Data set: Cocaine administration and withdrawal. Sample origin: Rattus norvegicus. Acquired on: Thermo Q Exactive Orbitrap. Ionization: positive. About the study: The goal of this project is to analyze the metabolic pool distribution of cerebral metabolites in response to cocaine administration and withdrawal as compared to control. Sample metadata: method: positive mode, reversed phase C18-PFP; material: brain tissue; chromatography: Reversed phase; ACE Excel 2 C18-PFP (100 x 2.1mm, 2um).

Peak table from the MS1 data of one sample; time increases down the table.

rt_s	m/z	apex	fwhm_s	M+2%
206	821.1	3.0e4	5	-
207	604.9	1.0e5	3	-
207	708.5	9.8e4	5	-
207	683.5	9.2e4	3	-
207	726.7	7.6e4	3	-
207	607.0	7.2e4	3	-
207	603.9	7.2e4	3	-
207	796.9	7.0e4	3	-
207	895.7	4.7e4	4	-
207	806.3	3.9e4	4	-
207	748.8	3.8e4	3	-
207	311.3	3.8e4	3	-
207	318.3	3.5e4	4	-
207	426.2	3.2e4	4	-
207	974.7	3.1e4	5	-
207	763.5	3.1e4	3	-
207	954.2	3.1e4	5	-
207	417.2	3.1e4	4	-
207	467.6	3.0e4	4	-
207	731.3	2.9e4	3	-
207	831.3	2.8e4	3	-
207	838.1	2.8e4	3	-
207	581.2	2.8e4	3	-
207	878.1	2.8e4	3	-
207	270.0	1.1e5	3	-
207	448.8	1.0e5	4	-
207	632.7	9.3e4	2	-
207	202.1	8.2e4	4	-
207	766.7	8.1e4	5	-
207	446.9	7.3e4	4	-
207	331.0	6.8e4	3	-
207	382.1	6.6e4	3	-
207	134.3	6.3e4	3	-
207	796.3	5.3e4	3	-
207	765.7	4.9e4	2	-
207	415.1	4.8e4	3	-
207	890.8	4.5e4	4	-
207	425.2	4.4e4	4	-
207	579.1	4.1e4	3	-
207	911.9	4.0e4	4	-
207	271.1	4.0e4	3	-
207	878.5	3.9e4	4	-
207	331.9	3.9e4	2	-
207	316.0	3.8e4	4	-
207	580.1	3.8e4	3	-
207	864.3	3.7e4	4	-
207	743.9	3.7e4	3	-
207	724.9	3.7e4	2	-
207	951.4	3.5e4	3	-
207	239.9	3.5e4	3	-
207	241.1	3.3e4	3	-
207	903.1	3.2e4	4	-
207	744.8	3.2e4	7	-
207	468.6	3.2e4	4	-
207	775.1	3.0e4	5	-
207	450.6	2.9e4	4	-
207	783.4	2.8e4	3	-
207	862.9	2.8e4	5	-
207	242.1	2.8e4	3	-
208	602.8	1.1e5	3	-
208	445.9	9.5e4	4	-
208	766.3	8.5e4	2	-
208	179.3	8.2e4	4	-
208	136.2	8.0e4	4	-
208	795.8	8.0e4	3	-
208	314.9	7.6e4	5	-
208	785.0	6.9e4	3	-
208	298.0	6.9e4	4	-
208	775.6	6.8e4	3	-
208	919.9	6.3e4	3	-
208	311.9	6.0e4	3	-
208	777.5	5.7e4	5	-
208	449.8	5.5e4	3	-
208	950.8	5.1e4	3	-
208	750.5	5.1e4	3	-
208	759.0	4.8e4	3	-
208	824.9	4.4e4	4	-
208	786.9	4.4e4	2	-
208	805.2	4.1e4	3	-
208	423.2	4.1e4	4	-
208	754.7	3.8e4	4	-
208	719.9	3.8e4	5	-
208	826.4	3.6e4	3	-
208	436.9	3.6e4	3	-
208	690.6	3.4e4	3	-
208	894.0	3.2e4	3	-
208	435.5	3.1e4	2	-
208	610.8	3.0e4	4	-
208	655.7	3.0e4	3	-
208	938.4	3.0e4	2	-
208	960.0	2.9e4	2	-
208	759.7	2.9e4	5	-
208	593.3	8.5e4	3	-
208	255.1	8.1e4	3	-
208	691.3	5.4e4	2	-
208	215.1	4.6e4	4	-
208	314.2	3.9e4	7	-
208	427.2	3.8e4	3	-
208	860.5	3.3e4	6	-
208	437.9	3.0e4	3	-
